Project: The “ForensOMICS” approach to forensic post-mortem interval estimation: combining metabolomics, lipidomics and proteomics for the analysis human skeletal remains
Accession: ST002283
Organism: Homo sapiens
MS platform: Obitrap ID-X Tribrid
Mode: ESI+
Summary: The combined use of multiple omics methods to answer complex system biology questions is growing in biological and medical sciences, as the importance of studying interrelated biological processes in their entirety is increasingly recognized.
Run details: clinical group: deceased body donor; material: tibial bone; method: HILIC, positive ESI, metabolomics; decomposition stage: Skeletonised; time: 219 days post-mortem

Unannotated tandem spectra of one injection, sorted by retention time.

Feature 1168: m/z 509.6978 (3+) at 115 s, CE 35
133.0855 100
173.4582 30
173.4679 7
177.1116 58
199.1242 10
221.1377 31
243.1515 10
265.1638 9
313.3091 9
353.2170 8

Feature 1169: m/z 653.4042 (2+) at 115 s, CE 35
121.0642 21
133.0855 100
147.0802 19
177.1115 44
221.1381 40
225.1265 39
285.2789 19
308.2579 36
635.4999 27
1184.7101 59

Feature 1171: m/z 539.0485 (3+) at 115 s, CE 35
146.0932 12
173.4612 100
175.0962 16
177.1116 92
199.1247 20
221.1379 58
229.6508 12
265.1637 15
309.1909 16
313.3091 18

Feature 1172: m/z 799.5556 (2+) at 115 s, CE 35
133.0855 100
173.4566 17
173.4661 13
177.1117 52
221.1378 28
313.3095 16
357.3362 12
791.0430 14
791.5446 20
799.5550 44

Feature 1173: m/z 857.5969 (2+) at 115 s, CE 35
173.4617 41
177.1115 100
199.1245 24
221.1376 69
309.1898 24
341.3408 32
385.3672 29
849.5843 39
850.0857 54
859.0994 33

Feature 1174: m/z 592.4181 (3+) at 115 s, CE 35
173.4594 71
177.1116 100
199.1251 15
221.1379 50
229.6516 18
265.1642 21
334.2401 21
341.3423 15
353.2164 14
574.4483 23

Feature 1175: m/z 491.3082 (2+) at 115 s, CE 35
105.0694 100
121.0644 30
133.0854 31
165.0905 8
173.4637 21
177.1117 14
269.1533 8
843.4910 9
860.5198 33
861.5207 9

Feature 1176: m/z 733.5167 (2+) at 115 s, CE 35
133.0854 100
134.0887 19
177.1116 43
178.1152 13
221.1377 17
726.5079 26
727.0065 12
735.0207 58
735.5224 32
1231.8793 12

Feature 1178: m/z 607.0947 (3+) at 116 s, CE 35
173.4620 89
177.1115 100
178.1149 14
199.1246 28
221.1378 65
243.1512 14
283.1738 16
309.1899 22
341.3409 21
385.3673 16

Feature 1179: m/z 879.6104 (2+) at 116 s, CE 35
173.4574 98
173.4670 39
177.1115 100
199.1247 29
221.1377 43
341.3404 34
385.3677 24
871.5983 45
872.0967 28
1389.9785 23

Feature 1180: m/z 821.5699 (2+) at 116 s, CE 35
173.4572 36
177.1115 100
199.1246 19
221.1378 47
265.1641 21
313.3095 29
357.3365 21
813.5554 44
814.0591 22
823.0732 26

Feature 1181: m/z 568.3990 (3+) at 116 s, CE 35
173.4634 18
177.1117 100
199.1248 29
221.1379 56
229.6511 16
243.1511 24
265.1641 22
309.1903 16
313.3099 21
357.3367 14

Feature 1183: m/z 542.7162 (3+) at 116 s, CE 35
147.3562 77
147.3646 64
147.3736 55
173.4643 61
177.1118 100
221.1372 55
937.6623 54
1174.2612 52
1249.3783 58
1287.0494 51

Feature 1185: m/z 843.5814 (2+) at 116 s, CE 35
173.4547 21
173.4642 66
175.0960 15
177.1116 94
221.1377 50
313.3093 36
357.3358 24
835.0676 22
835.5677 35
843.5799 100

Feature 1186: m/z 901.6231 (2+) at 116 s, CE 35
173.4574 100
173.4671 27
177.1115 94
221.1378 63
229.6512 27
309.1888 28
341.3416 29
342.3434 29
893.6086 27
903.1296 29

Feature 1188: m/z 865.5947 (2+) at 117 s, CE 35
177.1117 41
221.1379 23
313.3093 19
357.3359 11
857.0797 19
865.5928 100
1224.7465 9
1360.9430 9
1404.9696 9
1448.9933 9

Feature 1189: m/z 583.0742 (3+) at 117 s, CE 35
173.4577 35
177.1116 100
199.1246 33
221.1378 50
243.1506 16
251.6641 14
265.1640 16
309.1900 20
313.3087 14
357.3350 16

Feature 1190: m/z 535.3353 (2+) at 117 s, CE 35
105.0694 100
121.0644 35
133.0855 50
165.0906 11
177.1117 20
221.1378 16
225.1266 7
269.1530 11
948.5713 42
949.5753 8

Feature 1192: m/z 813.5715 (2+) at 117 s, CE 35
173.4617 74
177.1115 100
221.1376 51
341.3410 49
353.2164 24
385.3673 28
805.5594 39
813.5698 97
1092.6691 24
1212.8759 23

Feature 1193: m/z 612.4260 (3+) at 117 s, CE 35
155.0986 15
173.4581 29
177.1117 100
199.1248 40
221.1379 63
243.1509 17
265.1640 23
313.3096 22
353.2171 18
357.3365 19

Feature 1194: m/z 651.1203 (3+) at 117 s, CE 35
173.4626 95
177.1116 100
199.1245 25
221.1379 71
265.1641 23
309.1900 22
341.3419 21
385.3691 19
835.5807 21
1036.7681 21

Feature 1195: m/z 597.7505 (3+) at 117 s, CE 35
173.4644 44
177.1116 100
199.1246 29
221.1378 63
243.1511 16
265.1637 23
309.1903 23
313.3095 17
357.3358 15
960.5875 15

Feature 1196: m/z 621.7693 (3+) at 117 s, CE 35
173.4639 84
177.1116 100
208.0106 35
221.1385 64
221.6395 38
265.1639 66
271.3846 34
341.3408 37
342.2713 38
362.9085 36

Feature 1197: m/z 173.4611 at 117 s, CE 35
59.0494 100
62.9675 99
69.9711 89
97.0677 90
98.0943 84

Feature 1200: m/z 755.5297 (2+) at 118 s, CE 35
133.0854 69
173.4575 100
173.4669 31
177.1116 37
221.1378 22
309.1885 16
313.3109 16
747.5203 25
755.5304 26
1140.8134 14

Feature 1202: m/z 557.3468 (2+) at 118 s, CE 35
105.0694 100
121.0644 39
133.0853 50
173.4584 82
177.1115 28
221.1381 13
269.1529 15
547.3322 10
641.7812 11
992.5941 29

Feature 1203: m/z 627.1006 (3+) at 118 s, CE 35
155.0989 13
173.4606 100
177.1115 69
199.1241 12
221.1378 35
243.1515 15
265.1637 24
313.3098 20
357.3361 20
460.2579 11

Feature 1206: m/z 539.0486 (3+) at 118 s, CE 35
173.4595 100
177.1115 77
199.1248 23
221.1378 50
243.1508 25
265.1638 24
313.3083 15
353.2165 24
397.2428 17
784.4890 15

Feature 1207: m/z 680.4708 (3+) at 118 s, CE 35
173.4611 100
177.1115 96
199.1246 33
221.1379 48
243.1505 23
265.1638 23
495.2654 46
551.3289 26
607.3905 27
663.4526 64

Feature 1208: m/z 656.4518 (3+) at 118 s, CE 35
173.4588 67
177.1116 100
199.1248 33
221.1378 53
229.6510 21
243.1507 26
265.1636 24
309.1901 22
313.3097 32
353.2164 19

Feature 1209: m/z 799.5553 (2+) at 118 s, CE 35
133.0854 100
173.4638 86
177.1116 51
221.1377 26
313.3098 18
357.3370 16
791.5403 16
799.5551 33
1092.6680 16
1140.8126 15

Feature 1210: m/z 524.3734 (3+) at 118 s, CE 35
133.0855 100
173.4568 47
173.4663 32
177.1117 43
199.1246 17
221.1380 44
265.1643 11
309.1905 9
313.3096 13
635.3832 11

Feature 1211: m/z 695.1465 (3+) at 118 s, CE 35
173.4601 29
177.1117 100
221.1379 98
243.1503 24
251.6639 25
265.1636 27
341.3414 24
353.2160 23
695.1492 26
1917.6436 30

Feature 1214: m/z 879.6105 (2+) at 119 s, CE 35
173.4581 100
173.4678 25
245.2102 10
311.5907 9
440.7110 10
442.6073 8
599.8615 10
686.7025 9
686.7704 10
1226.7546 11

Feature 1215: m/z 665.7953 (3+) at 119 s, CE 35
173.4561 93
173.4657 100
177.1116 26
325.0954 14
415.5316 13
481.2664 15
830.6478 15
1526.3384 18
1650.2338 19
1695.8549 16

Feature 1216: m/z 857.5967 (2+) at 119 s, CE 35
161.4718 10
173.4575 100
173.4668 35
174.7775 14
177.1115 17
359.3843 12
370.8489 13
385.3664 13
403.7646 13
1584.9741 15

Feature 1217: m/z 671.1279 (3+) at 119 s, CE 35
173.4557 68
173.4652 100
177.1115 25
278.2593 13
436.9260 13
502.2904 13
614.1641 12
977.2551 11
1101.6528 14
1917.4457 19

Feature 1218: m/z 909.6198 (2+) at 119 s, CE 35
147.3470 69
147.3548 100
147.3652 87
173.4574 63
173.4640 61
177.1115 68
824.2224 60
909.6178 65
974.3928 59
1132.9147 66

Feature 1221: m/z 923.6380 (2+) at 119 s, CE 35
173.4537 19
173.4635 96
177.1116 100
221.1378 55
309.1902 16
341.3411 18
916.1253 37
925.1392 46
1357.8308 16
1390.9839 16

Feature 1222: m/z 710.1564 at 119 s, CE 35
85.1013 11
87.0444 24
89.0600 100
102.0676 10
107.0962 5
117.0912 8
133.0864 55
177.1131 31
199.1266 9
372.9030 5

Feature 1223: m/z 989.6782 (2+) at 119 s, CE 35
173.4549 25
173.4640 100
175.0959 17
177.1116 65
221.1377 23
341.3417 19
981.1597 21
981.6519 27
989.6729 79
1917.4393 20

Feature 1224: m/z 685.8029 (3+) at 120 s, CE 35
173.4622 100
177.1117 75
221.1377 71
243.1507 85
327.1638 48
372.9677 46
625.5150 69
1740.5527 49
1784.0671 57
1935.3398 48

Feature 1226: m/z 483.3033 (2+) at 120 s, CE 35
121.0644 100
133.0855 52
165.0907 46
173.4567 45
173.4663 31
177.1117 29
209.1168 15
221.1378 10
283.1743 9
635.3831 8

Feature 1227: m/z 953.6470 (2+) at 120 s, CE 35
173.4553 31
173.4652 47
177.1115 26
199.1242 8
221.1378 17
313.3091 11
353.2163 8
945.1293 14
945.6298 9
953.6509 100

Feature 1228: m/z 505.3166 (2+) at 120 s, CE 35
121.0644 100
133.0855 78
147.0800 13
165.0905 45
173.4594 19
177.1116 45
199.1248 14
209.1169 21
221.1378 29
362.2230 14

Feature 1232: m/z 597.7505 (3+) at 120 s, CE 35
173.4574 100
173.4667 43
177.1115 73
199.1248 28
221.1379 68
265.1642 23
413.9110 18
811.4811 22
1059.8685 22
1753.0142 19

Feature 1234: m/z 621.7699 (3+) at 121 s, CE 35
173.4575 100
173.4672 40
177.1117 32
199.1243 16
221.1376 20
644.7542 10
785.1810 8
1193.2861 9
1290.2019 9
1720.4639 9

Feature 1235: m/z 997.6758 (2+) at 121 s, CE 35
173.4594 30
177.1115 35
338.1843 15
381.0138 15
464.0859 18
473.3100 17
613.8009 16
960.4023 15
989.6603 27
997.6854 100

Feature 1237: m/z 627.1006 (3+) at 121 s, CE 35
173.4636 90
177.1114 100
199.1252 27
221.1379 48
297.6379 21
313.3083 25
487.4773 23
734.3544 22
1136.1393 23
1462.2573 21

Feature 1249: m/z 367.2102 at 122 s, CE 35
70.0647 50
112.0563 26
155.0706 32
189.8986 29
224.9949 32
338.8106 33
367.2092 100

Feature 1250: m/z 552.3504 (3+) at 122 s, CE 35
155.0985 16
173.4582 22
177.1117 100
199.1248 44
221.1380 76
229.6512 14
243.1510 27
265.1644 16
309.1906 15
353.2170 16

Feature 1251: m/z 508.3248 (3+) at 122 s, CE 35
133.0855 100
155.0987 8
177.1117 53
199.1248 21
221.1379 37
221.6396 7
243.1509 14
265.1640 8
283.1746 7
353.2171 8

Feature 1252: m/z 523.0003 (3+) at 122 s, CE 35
131.0698 7
133.0855 100
155.0985 9
173.4596 14
177.1117 61
199.1248 26
221.1379 40
243.1507 16
265.1642 8
309.1902 8

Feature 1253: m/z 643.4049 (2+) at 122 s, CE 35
133.0855 100
177.1117 45
199.1249 16
221.1380 33
243.1508 12
265.1643 7
309.1906 8
634.8912 8
1004.6205 9
1048.6436 7

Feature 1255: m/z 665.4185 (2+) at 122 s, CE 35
131.0701 8
133.0855 100
173.4633 34
177.1116 35
199.1248 21
221.1379 34
243.1507 9
265.1639 8
657.4053 11
1004.6179 8

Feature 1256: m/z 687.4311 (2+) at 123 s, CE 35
131.0697 9
133.0854 100
173.4634 37
175.0959 9
177.1117 42
199.1245 18
221.1378 24
309.1903 7
1005.6249 9
1048.6489 8

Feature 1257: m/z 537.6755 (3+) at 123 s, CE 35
134.0887 13
146.0937 13
155.0983 15
173.4598 84
177.1117 100
199.1246 39
221.1378 74
221.6397 17
243.1510 18
309.1894 15

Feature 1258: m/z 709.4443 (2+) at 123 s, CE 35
131.0699 9
133.0855 100
173.4615 56
177.1116 51
199.1245 15
221.1376 26
265.1640 11
309.1899 10
353.2159 11
709.4427 11

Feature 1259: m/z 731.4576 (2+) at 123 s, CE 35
131.0699 9
133.0855 100
173.4626 29
177.1117 42
199.1247 18
221.1379 27
353.2168 10
723.4452 13
731.4561 9
1180.7268 9

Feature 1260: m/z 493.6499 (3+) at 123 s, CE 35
133.0854 100
155.0984 10
177.1116 59
199.1245 23
221.1378 41
318.7918 15
363.7891 10
426.7975 14
471.7948 21
489.8065 17

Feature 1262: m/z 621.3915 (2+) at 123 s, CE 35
133.0855 100
134.0887 8
173.4546 8
173.4637 41
177.1116 44
199.1248 18
221.1378 40
243.1509 7
916.5682 7
960.5945 11

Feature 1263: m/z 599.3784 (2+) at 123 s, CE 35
131.0695 10
133.0854 100
134.0889 9
173.4608 60
177.1117 51
199.1248 15
221.1379 24
582.8525 9
590.8641 9
591.3644 9

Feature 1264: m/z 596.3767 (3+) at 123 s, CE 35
173.4541 28
173.4635 100
177.1117 100
199.1249 49
221.1379 81
243.1505 21
251.6645 16
265.1638 24
283.1760 17
1609.7234 16

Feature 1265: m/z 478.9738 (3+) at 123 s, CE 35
124.0802 11
133.0855 100
173.4592 12
175.0961 8
177.1116 51
199.1250 15
221.1378 42
243.1509 17
309.1903 9
696.4320 8

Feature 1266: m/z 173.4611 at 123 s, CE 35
51.9161 43
55.9342 57
92.9713 42
100.0754 100
101.0786 45

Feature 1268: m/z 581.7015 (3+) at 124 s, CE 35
155.0984 13
173.4627 100
177.1117 71
199.1248 18
221.1380 56
221.6389 11
229.6511 13
283.1753 12
353.2160 12
828.5151 10

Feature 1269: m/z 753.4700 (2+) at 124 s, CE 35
133.0855 100
173.4554 30
173.4649 58
177.1116 41
199.1248 22
221.1378 26
353.2169 14
745.4552 10
753.4710 25
1181.7268 11

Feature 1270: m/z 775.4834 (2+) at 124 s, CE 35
133.0855 100
173.4582 56
173.4673 13
177.1117 42
199.1244 10
221.1379 26
243.1500 11
767.4713 26
775.4824 22
1092.6738 11

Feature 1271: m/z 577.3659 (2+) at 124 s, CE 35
133.0855 100
173.4567 30
173.4663 20
177.1117 46
199.1246 23
207.6377 11
221.1376 32
251.6645 10
828.5096 12
872.5352 11

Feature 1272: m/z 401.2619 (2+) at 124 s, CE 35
87.0438 11
89.0593 100
133.0855 92
155.0990 10
173.4595 90
177.1115 50
221.1378 21
423.9126 7
547.3300 13
591.3574 12

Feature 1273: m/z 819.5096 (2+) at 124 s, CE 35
147.3438 76
147.3524 81
147.3621 82
173.4594 93
177.1120 87
221.1385 100
250.9489 50
517.3164 56
555.5767 50
811.4980 70

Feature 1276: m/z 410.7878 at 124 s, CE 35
80.9904 25
94.0065 27
150.0824 24
240.3014 23
248.8068 52
250.8229 54
276.8020 34
320.7928 51
338.8029 100
410.7860 30

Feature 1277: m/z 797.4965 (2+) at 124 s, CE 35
133.0855 100
173.4590 13
177.1116 46
199.1250 18
221.1375 28
229.6512 11
789.4797 14
1137.6976 11
1180.7169 11
1269.7767 11

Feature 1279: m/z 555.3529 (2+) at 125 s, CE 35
133.0855 100
147.3617 11
173.4581 11
177.1115 30
199.1247 14
221.1380 24
221.6399 10
538.3262 12
723.4345 9
872.5434 10

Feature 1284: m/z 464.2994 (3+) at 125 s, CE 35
124.0801 7
133.0854 47
173.4622 100
177.1039 8
177.1117 40
199.1245 11
221.1382 15
309.1901 7
447.4036 20
524.8244 8

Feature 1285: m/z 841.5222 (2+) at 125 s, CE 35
147.3439 26
147.3514 41
147.3619 31
173.4590 45
175.0956 24
177.1118 100
199.1251 33
221.1377 52
243.1502 27
882.1696 25

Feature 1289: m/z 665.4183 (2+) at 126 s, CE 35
124.0802 9
133.0854 100
155.0982 11
173.4617 55
177.1116 51
199.1250 11
221.1377 29
243.1507 12
353.2159 9
657.4061 12

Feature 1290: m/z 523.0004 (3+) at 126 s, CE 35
131.0698 10
133.0854 100
155.0988 11
173.4559 28
173.4656 31
177.1115 63
199.1250 24
221.1377 33
243.1507 11
283.1747 10

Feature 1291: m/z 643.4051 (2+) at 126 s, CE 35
133.0854 100
173.4633 10
177.1116 55
199.1246 11
221.1378 26
243.1503 15
635.3945 10
916.5649 9
960.5944 10
1004.6198 11

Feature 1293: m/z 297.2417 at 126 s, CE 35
70.0648 100
76.0307 86
94.1134 79
165.8476 77
192.0943 81
246.0226 73
274.2171 79

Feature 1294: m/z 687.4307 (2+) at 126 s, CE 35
131.0697 13
133.0854 100
173.4581 59
173.4677 15
177.1116 52
199.1243 17
221.1376 34
679.4180 11
687.4303 14
1048.6326 9

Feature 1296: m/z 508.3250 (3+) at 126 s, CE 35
133.0854 100
173.4549 27
173.4643 56
177.1116 74
221.1373 28
239.1481 18
491.4288 37
604.0617 14
1050.0616 16
1186.7600 14

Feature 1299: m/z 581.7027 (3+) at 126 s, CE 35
173.4553 58
173.4649 100
177.1116 50
199.1245 29
221.1374 35
283.5045 14
326.7002 14
855.5087 16
1132.6123 14
1634.2250 14

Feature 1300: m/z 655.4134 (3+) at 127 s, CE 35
173.4612 100
177.1115 14
199.1247 11
337.6813 9
351.8524 8
511.1584 10
731.9504 10
822.2136 9
953.7433 9
1263.1998 10

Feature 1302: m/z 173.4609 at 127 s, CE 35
55.9341 100
70.9800 55
91.0053 55
98.8857 52

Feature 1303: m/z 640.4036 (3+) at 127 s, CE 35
157.0951 28
165.7186 30
173.4573 46
173.4648 33
177.1114 77
221.1372 34
265.8343 30
369.5611 38
623.5069 100
689.8637 37

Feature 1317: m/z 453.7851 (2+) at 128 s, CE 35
173.4636 71
282.2784 54
299.2574 84
336.8019 100
340.7995 40
359.8194 34
381.8001 80
395.3628 40
426.7998 36
489.8058 69

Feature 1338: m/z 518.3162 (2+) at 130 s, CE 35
119.2032 16
133.0851 28
153.4002 21
173.4606 100
204.1922 18
242.4921 19
283.8046 21
369.1477 23
518.3200 27
911.5961 20

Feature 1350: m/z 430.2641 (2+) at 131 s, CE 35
103.0387 47
131.0697 55
173.4579 100
173.4652 83
176.0640 47
193.8856 52
202.6468 48
226.6836 56
231.8090 58
493.3737 55

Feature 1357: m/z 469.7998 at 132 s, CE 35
71.0758 42
85.1003 36
89.0593 100
105.0695 53
133.0855 94
153.1052 39
193.8938 40
247.7704 36
450.7395 45

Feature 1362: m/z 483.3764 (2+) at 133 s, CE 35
133.0854 31
173.4622 100
177.1118 16
284.0873 9
284.1786 18
297.9703 10
311.2554 13
340.2088 11
421.6964 9
687.9703 9

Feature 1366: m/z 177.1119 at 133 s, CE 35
55.0294 81
81.0487 100
105.9495 84
110.0288 80
140.9506 96
160.9464 88

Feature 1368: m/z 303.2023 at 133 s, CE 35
59.0601 100
78.9605 7
83.8817 9
145.1604 9
173.0261 8
185.0476 8
279.0984 9

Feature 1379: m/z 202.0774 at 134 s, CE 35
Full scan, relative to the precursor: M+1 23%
70.0149 3
70.0387 3
71.0886 3
158.9159 3
202.0771 100

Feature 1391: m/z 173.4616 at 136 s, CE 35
55.9342 48
91.0539 42
95.0600 100

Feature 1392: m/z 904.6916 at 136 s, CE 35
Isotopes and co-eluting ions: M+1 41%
133.0854 100
148.9917 68
194.9489 77
255.7110 77
265.2738 69
340.2420 86
355.4099 85
578.6739 89
628.6288 84
715.1060 83

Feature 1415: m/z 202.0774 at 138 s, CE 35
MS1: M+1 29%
52.7167 3
56.4964 3
68.7918 3
88.5412 3
93.9064 3
101.5633 3
103.4656 3
115.4181 3
173.4588 11
202.0771 100

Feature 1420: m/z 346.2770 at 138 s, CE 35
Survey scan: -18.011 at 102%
75.0257 89
81.0415 30
93.0362 97
117.0725 49
143.9335 31
147.9968 33
154.0122 34
169.0076 34
192.9051 39
304.2299 100

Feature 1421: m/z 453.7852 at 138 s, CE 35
78.9300 56
100.1118 59
150.9868 62
210.1487 61
363.7904 100
435.3329 90

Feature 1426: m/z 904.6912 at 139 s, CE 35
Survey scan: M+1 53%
133.0855 100
177.1120 53
229.1056 58
319.2323 56
359.7978 63
584.1972 68
665.9426 60
753.9813 60
807.6042 62
813.6992 59
